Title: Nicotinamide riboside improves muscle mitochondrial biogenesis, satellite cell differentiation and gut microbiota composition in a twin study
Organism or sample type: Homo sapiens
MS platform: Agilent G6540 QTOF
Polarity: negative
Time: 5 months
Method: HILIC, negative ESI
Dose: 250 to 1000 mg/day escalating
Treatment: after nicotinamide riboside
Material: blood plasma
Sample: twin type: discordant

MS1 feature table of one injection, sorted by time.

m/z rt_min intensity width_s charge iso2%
815.008 2.45 9.8e2 7 - -
498.999 2.45 9.6e2 31 - -
362.992 2.45 9.1e2 29 - -
396.994 2.46 1.1e3 13 - -
316.989 2.46 9.8e2 16 - -
412.992 2.46 9.7e2 13 - -
671.001 2.46 8.8e2 29 - -
618.999 2.46 8.3e2 24 - -
218.990 2.47 1.0e3 6 - -
546.998 2.47 9.8e2 26 - -
348.994 2.48 1.1e3 14 - -
441.000 2.48 1.1e3 7 - -
597.001 2.48 1.1e3 45 - -
506.990 2.48 1.1e3 20 - -
482.995 2.48 1.1e3 61 - -
372.998 2.48 1.1e3 23 - -
370.995 2.48 1.0e3 12 - -
332.997 2.48 9.3e2 20 - -
446.996 2.48 8.5e2 34 - -
656.995 2.48 8.0e2 11 - -
438.996 2.49 1.2e3 40 - -
322.991 2.49 1.1e3 13 - -
404.990 2.49 1.1e3 8 - -
566.997 2.49 1.0e3 13 - -
553.001 2.49 9.4e2 6 - -
320.997 2.49 9.0e2 21 - -
556.996 2.49 8.9e2 11 - -
344.992 2.49 8.5e2 8 - -
649.006 2.49 8.2e2 4 - -
765.000 2.49 8.2e2 39 - -
286.994 2.49 7.9e2 6 - -
450.994 2.50 1.1e3 32 - -
440.993 2.50 1.0e3 12 - -
630.998 2.50 1.0e3 44 - -
466.997 2.50 1.0e3 30 - -
486.991 2.50 9.7e2 12 - -
340.997 2.50 9.6e2 9 - -
364.992 2.50 9.1e2 20 - -
751.003 2.50 8.9e2 39 - -
354.990 2.50 8.7e2 16 - -
392.993 2.50 8.5e2 7 - -
292.989 2.50 8.4e2 18 - -
242.990 2.50 8.3e2 4 - -
281.003 2.50 8.1e2 4 - -
885.547 2.50 8.0e2 4 - -
324.991 2.51 1.2e3 21 - -
745.006 2.51 1.1e3 20 - -
468.995 2.51 1.1e3 43 - -
191.020 2.51 1.1e3 14 - -
672.998 2.51 1.1e3 51 - -
580.994 2.51 1.0e3 24 - -
610.999 2.51 1.0e3 13 - -
346.994 2.51 1.0e3 34 - -
302.990 2.51 9.6e2 15 - -
478.995 2.51 9.3e2 37 - -
795.006 2.51 9.2e2 12 - -
705.003 2.51 8.9e2 29 - -
728.999 2.51 8.6e2 14 - -
201.035 2.51 8.4e2 4 - -
689.001 2.51 8.2e2 7 - -
574.998 2.51 8.2e2 10 - -
585.000 2.52 1.1e3 30 - -
604.999 2.52 9.5e2 15 - -
740.999 2.52 8.9e2 7 - -
386.993 2.52 8.9e2 32 - -
591.000 2.52 8.7e2 9 - -
719.004 2.52 8.3e2 30 - -
429.001 2.52 8.0e2 7 - -
390.999 2.53 1.2e3 15 - -
514.999 2.53 1.1e3 53 - -
384.990 2.53 1.0e3 3 - -
560.999 2.53 9.7e2 29 - -
394.990 2.53 9.5e2 15 - -
520.996 2.53 9.3e2 23 - -
636.999 2.53 8.9e2 18 - -
113.989 2.53 8.3e2 32 - -
290.987 2.53 8.0e2 7 - -
748.996 2.53 7.9e2 7 - -
470.994 2.54 1.3e3 62 - -
504.997 2.54 1.1e3 11 - -
455.000 2.54 1.0e3 17 - -
653.003 2.54 8.1e2 7 - -
422.996 2.54 8.0e2 3 - -
518.996 2.55 1.1e3 41 - -
721.001 2.55 1.0e3 43 - -
288.993 2.55 1.0e3 9 - -
827.014 2.55 9.7e2 12 - -
435.000 2.55 8.9e2 4 - -
731.000 2.55 8.5e2 12 - -
488.993 2.55 8.2e2 4 - -
328.988 2.55 8.1e2 13 - -
550.998 2.57 1.0e3 13 - -
620.995 2.57 9.5e2 14 - -
346.996 2.57 9.3e2 14 - -
398.994 2.57 9.1e2 19 - -
424.997 2.57 9.0e2 10 - -
660.999 2.57 8.7e2 40 - -
639.000 2.57 8.0e2 7 - -
400.991 2.58 1.1e3 16 - -
424.991 2.58 1.1e3 17 - -
743.005 2.58 1.1e3 29 - -
526.992 2.58 9.4e2 5 - -
715.002 2.58 8.8e2 29 - -
809.001 2.58 8.4e2 13 - -
426.994 2.58 8.4e2 13 - -
360.995 2.59 9.3e2 34 - -
622.996 2.59 9.1e2 54 - -
242.988 2.59 8.7e2 9 - -
130.993 2.59 8.0e2 6 - -
789.009 2.59 8.0e2 23 - -
612.989 2.60 1.1e3 9 - -
334.995 2.60 1.0e3 15 - -
230.988 2.60 1.0e3 19 - -
535.001 2.60 9.4e2 9 - -
790.998 2.60 8.0e2 20 - -
448.995 2.61 9.2e2 10 - -
570.987 2.61 8.9e2 5 - -
605.006 2.61 8.5e2 6 - -
540.990 2.62 1.2e3 3 - -
548.998 2.62 1.0e3 48 - -
617.006 2.62 8.6e2 5 - -
525.003 2.64 1.1e3 4 - -
572.998 2.64 1.1e3 28 - -
388.988 2.64 1.1e3 4 - -
382.997 2.64 1.1e3 14 - -
384.992 2.64 1.1e3 22 - -
576.997 2.64 1.0e3 35 - -
598.996 2.64 9.3e2 18 - -
749.000 2.64 8.2e2 42 - -
256.989 2.64 8.0e2 4 - -
342.030 2.65 1.0e3 15 - -
683.005 2.65 9.8e2 17 - -
502.994 2.65 9.5e2 22 - -
609.003 2.65 8.1e2 5 - -
785.003 2.66 8.8e2 21 - -
649.001 2.66 8.2e2 18 - -
402.999 2.67 1.3e3 14 - -
582.997 2.67 1.2e3 22 - -
372.992 2.67 1.1e3 9 - -
616.998 2.67 1.0e3 52 - -
682.993 2.67 8.1e2 6 - -
396.993 2.68 1.1e3 6 - -
562.997 2.68 9.9e2 25 - -
664.997 2.68 9.2e2 34 - -
711.006 2.68 8.8e2 10 - -
460.997 2.68 8.7e2 13 - -
688.999 2.68 8.7e2 23 - -
400.997 2.68 8.4e2 4 - -
436.994 2.68 8.4e2 20 - -
618.995 2.68 8.2e2 4 - -
496.995 2.69 9.0e2 15 - -
428.997 2.69 8.8e2 18 - -
488.999 2.70 1.1e3 9 - -
388.996 2.70 9.9e2 13 - -
551.001 2.70 8.1e2 17 - -
274.995 2.71 1.1e3 10 - -
603.001 2.71 9.5e2 33 - -
642.998 2.71 8.7e2 62 - -
763.003 2.71 8.0e2 18 - -
490.995 2.72 1.1e3 26 - -
394.989 2.72 9.7e2 28 - -
430.999 2.72 9.4e2 9 - -
701.003 2.72 9.0e2 32 - -
248.966 2.72 8.8e2 4 - -
288.997 2.72 8.4e2 7 - -
342.989 2.72 8.2e2 7 - -
118.993 2.73 9.1e2 54 - -
633.002 2.73 9.1e2 20 - -
302.991 2.73 9.0e2 6 - -
511.000 2.73 8.8e2 9 - -
542.998 2.73 8.6e2 18 - -
629.006 2.73 8.1e2 7 - -
691.004 2.73 8.1e2 13 - -
687.000 2.74 9.4e2 28 - -
476.994 2.74 8.9e2 22 - -
568.993 2.74 8.6e2 6 - -
815.013 2.74 8.6e2 7 - -
290.994 2.74 8.0e2 7 - -
697.003 2.75 9.3e2 67 - -
474.994 2.75 9.2e2 57 - -
532.994 2.75 8.2e2 8 - -
440.996 2.76 1.2e3 35 - -
486.996 2.76 1.1e3 28 - -
370.994 2.76 1.0e3 21 - -
502.993 2.76 9.3e2 14 - -
248.961 2.77 1.1e3 19 - -
420.995 2.77 1.0e3 13 - -
584.996 2.77 1.0e3 34 - -
572.999 2.77 1.0e3 9 - -
602.994 2.77 9.1e2 12 - -
259.001 2.77 8.9e2 42 - -
678.999 2.77 8.3e2 20 - -
594.997 2.78 9.2e2 12 - -
544.997 2.78 9.0e2 37 - -
777.003 2.78 8.3e2 6 - -
608.996 2.78 8.2e2 17 - -
520.991 2.79 1.1e3 4 - -
422.998 2.79 9.8e2 20 - -
391.000 2.79 9.6e2 3 - -
322.996 2.79 9.5e2 9 - -
771.006 2.79 8.1e2 9 - -
488.995 2.79 8.0e2 12 - -
396.995 2.79 8.0e2 4 - -
456.994 2.80 1.1e3 29 - -
226.994 2.80 1.1e3 31 - -
415.002 2.80 9.6e2 6 - -
392.990 2.80 9.3e2 19 - -
513.003 2.80 9.1e2 20 - -
530.999 2.80 9.0e2 55 - -
450.997 2.80 8.9e2 15 - -
620.999 2.80 8.7e2 33 - -
583.005 2.80 8.1e2 6 - -
509.000 2.80 8.1e2 7 - -
344.985 2.81 1.2e3 15 - -
558.997 2.81 1.1e3 21 - -
568.998 2.81 1.1e3 13 - -
671.004 2.81 9.3e2 12 - -
534.996 2.81 8.5e2 20 - -
400.992 2.82 1.2e3 17 - -
484.997 2.82 1.0e3 28 - -
454.996 2.82 1.0e3 19 - -
404.997 2.82 9.6e2 13 - -
449.000 2.82 9.2e2 4 - -
496.998 2.82 8.9e2 27 - -
561.002 2.82 8.7e2 13 - -
641.000 2.82 8.7e2 33 - -
490.993 2.83 1.2e3 21 - -
316.989 2.83 1.0e3 23 - -
554.998 2.83 9.6e2 13 - -
302.988 2.83 8.9e2 6 - -
783.001 2.84 1.2e3 6 - -
382.992 2.84 1.0e3 9 - -
540.996 2.84 9.3e2 32 - -
639.002 2.84 8.7e2 21 - -
741.004 2.85 9.9e2 6 - -
680.995 2.85 9.7e2 23 - -
478.994 2.85 9.6e2 20 - -
306.993 2.85 8.3e2 10 - -
442.991 2.85 8.2e2 7 - -
250.991 2.86 1.0e3 7 - -
626.999 2.86 8.7e2 15 - -
256.986 2.86 8.4e2 26 - -
550.991 2.86 8.3e2 4 - -
312.989 2.86 8.2e2 3 - -
669.005 2.86 8.0e2 6 - -
314.991 2.87 1.2e3 48 - -
537.004 2.87 1.1e3 7 - -
396.991 2.87 1.0e3 5 - -
644.995 2.87 1.0e3 11 - -
372.995 2.87 9.0e2 6 - -
608.988 2.87 8.4e2 5 - -
450.992 2.88 1.2e3 10 - -
262.994 2.88 1.1e3 40 - -
510.994 2.88 9.4e2 13 - -
321.000 2.88 9.3e2 9 - -
578.998 2.88 8.7e2 23 - -
595.002 2.88 8.4e2 9 - -
444.992 2.88 8.3e2 10 - -
672.999 2.88 8.0e2 21 - -
406.994 2.89 1.2e3 19 - -
424.992 2.89 1.0e3 17 - -
322.993 2.89 9.6e2 10 - -
380.994 2.89 9.2e2 9 - -
658.991 2.89 8.6e2 12 - -
496.991 2.89 8.5e2 12 - -
418.995 2.90 1.2e3 18 - -
472.997 2.90 1.1e3 19 - -
506.994 2.90 1.0e3 20 - -
336.990 2.90 9.7e2 23 - -
464.994 2.90 9.2e2 15 - -
520.997 2.90 9.2e2 8 - -
382.998 2.90 9.2e2 15 - -
420.992 2.90 8.8e2 4 - -
721.002 2.90 8.5e2 7 - -
656.994 2.90 8.3e2 13 - -
588.998 2.91 9.2e2 23 - -
604.995 2.91 8.8e2 7 - -
570.996 2.91 8.8e2 39 - -
809.006 2.91 8.4e2 12 - -
466.994 2.92 1.2e3 4 - -
576.993 2.92 9.6e2 13 - -
695.002 2.92 9.1e2 15 - -
717.005 2.92 8.9e2 13 - -
600.996 2.92 8.9e2 8 - -
514.998 2.92 8.1e2 16 - -
368.991 2.93 1.1e3 13 - -
555.003 2.93 9.7e2 13 - -
420.999 2.93 9.6e2 7 - -
480.997 2.93 9.3e2 26 - -
817.006 2.93 8.1e2 36 - -
607.002 2.94 1.0e3 5 - -
550.993 2.94 8.0e2 5 - -
630.990 2.94 8.0e2 6 - -
504.997 2.95 1.1e3 15 - -
338.994 2.95 1.0e3 34 - -
516.997 2.95 1.0e3 15 - -
611.000 2.95 9.2e2 14 - -
1033.992 2.95 8.6e2 24 - -
426.987 2.95 8.5e2 20 - -
432.994 2.96 1.1e3 16 - -
434.996 2.96 1.0e3 26 - -
582.999 2.96 9.1e2 18 - -
250.996 2.96 8.8e2 7 - -
631.003 2.96 8.7e2 30 - -
428.990 2.96 8.6e2 6 - -
348.991 2.96 7.9e2 3 - -
536.996 2.97 9.3e2 21 - -
430.996 2.97 9.0e2 10 - -
580.999 2.97 8.8e2 34 - -
839.002 2.97 8.5e2 21 - -
362.995 2.97 8.2e2 13 - -
807.010 2.97 8.1e2 15 - -
500.995 2.98 1.1e3 103 - -
651.000 2.98 9.8e2 12 - -
306.998 2.98 9.6e2 13 - -
324.993 2.98 9.5e2 23 - -
763.002 2.98 9.2e2 14 - -
366.996 2.98 9.0e2 10 - -
619.001 2.98 8.6e2 26 - -
704.999 2.98 8.5e2 20 - -
586.999 2.98 8.5e2 28 - -
316.991 2.98 8.4e2 15 - -
571.002 2.98 8.1e2 5 - -
601.008 2.98 8.1e2 3 - -
575.002 2.99 1.0e3 6 - -
633.001 2.99 9.0e2 21 - -
526.995 3.00 1.1e3 12 - -
645.003 3.00 1.0e3 12 - -
697.004 3.00 8.6e2 14 - -
634.994 3.00 8.2e2 5 - -
390.998 3.01 1.2e3 12 - -
332.997 3.01 1.1e3 12 - -
482.997 3.01 1.1e3 13 - -
226.994 3.01 1.1e3 10 - -
405.001 3.01 1.0e3 5 - -
344.992 3.01 9.4e2 13 - -
747.004 3.01 9.1e2 6 - -
669.003 3.01 9.1e2 9 - -
552.991 3.01 8.7e2 9 - -
334.987 3.01 8.6e2 3 - -
572.992 3.02 1.2e3 10 - -
502.999 3.02 1.0e3 7 - -
691.001 3.02 1.0e3 12 - -
744.997 3.02 9.5e2 13 - -
678.993 3.02 9.4e2 6 - -
384.993 3.02 9.3e2 15 - -
464.999 3.02 8.8e2 15 - -
783.000 3.02 8.6e2 6 - -
635.006 3.02 8.5e2 6 - -
733.000 3.02 8.4e2 20 - -
278.989 3.02 8.2e2 8 - -
779.003 3.02 8.2e2 32 - -
396.995 3.03 1.2e3 14 - -
567.000 3.03 9.7e2 34 - -
592.997 3.03 9.7e2 22 - -
373.001 3.03 9.5e2 4 - -
666.997 3.03 9.3e2 11 - -
476.996 3.03 9.2e2 10 - -
698.999 3.03 9.2e2 26 - -
488.994 3.03 8.8e2 10 - -
546.997 3.03 8.8e2 31 - -
560.992 3.03 8.1e2 8 - -
280.987 3.03 8.1e2 12 - -
594.995 3.04 9.3e2 15 - -
664.998 3.04 9.1e2 23 - -
683.000 3.04 8.8e2 22 - -
538.995 3.04 8.7e2 21 - -
637.003 3.04 8.5e2 8 - -
625.001 3.04 8.5e2 7 - -
292.989 3.04 8.3e2 18 - -
532.997 3.04 8.2e2 10 - -
715.005 3.04 8.1e2 8 - -
462.996 3.05 1.1e3 38 - -
612.999 3.05 9.5e2 53 - -
729.005 3.05 9.3e2 28 - -
370.998 3.05 8.9e2 6 - -
320.996 3.05 8.5e2 13 - -
444.994 3.05 8.4e2 8 - -
340.998 3.06 1.0e3 26 - -
268.985 3.06 1.0e3 11 - -
577.004 3.06 9.3e2 10 - -
448.995 3.06 8.9e2 20 - -
236.980 3.06 8.2e2 13 - -
512.996 3.07 1.0e3 8 - -
492.992 3.07 9.1e2 9 - -
495.000 3.07 9.1e2 9 - -
528.997 3.07 9.0e2 9 - -
392.991 3.07 8.2e2 6 - -
259.000 3.08 1.2e3 12 - -
550.999 3.08 1.1e3 3 - -
312.993 3.08 1.0e3 16 - -
516.999 3.08 1.0e3 10 - -
420.992 3.08 9.4e2 8 - -
654.998 3.08 9.3e2 49 - -
811.002 3.08 9.3e2 8 - -
438.998 3.08 9.1e2 10 - -
476.987 3.08 8.9e2 4 - -
334.994 3.08 8.6e2 10 - -
416.997 3.08 8.2e2 7 - -
556.994 3.08 8.2e2 17 - -
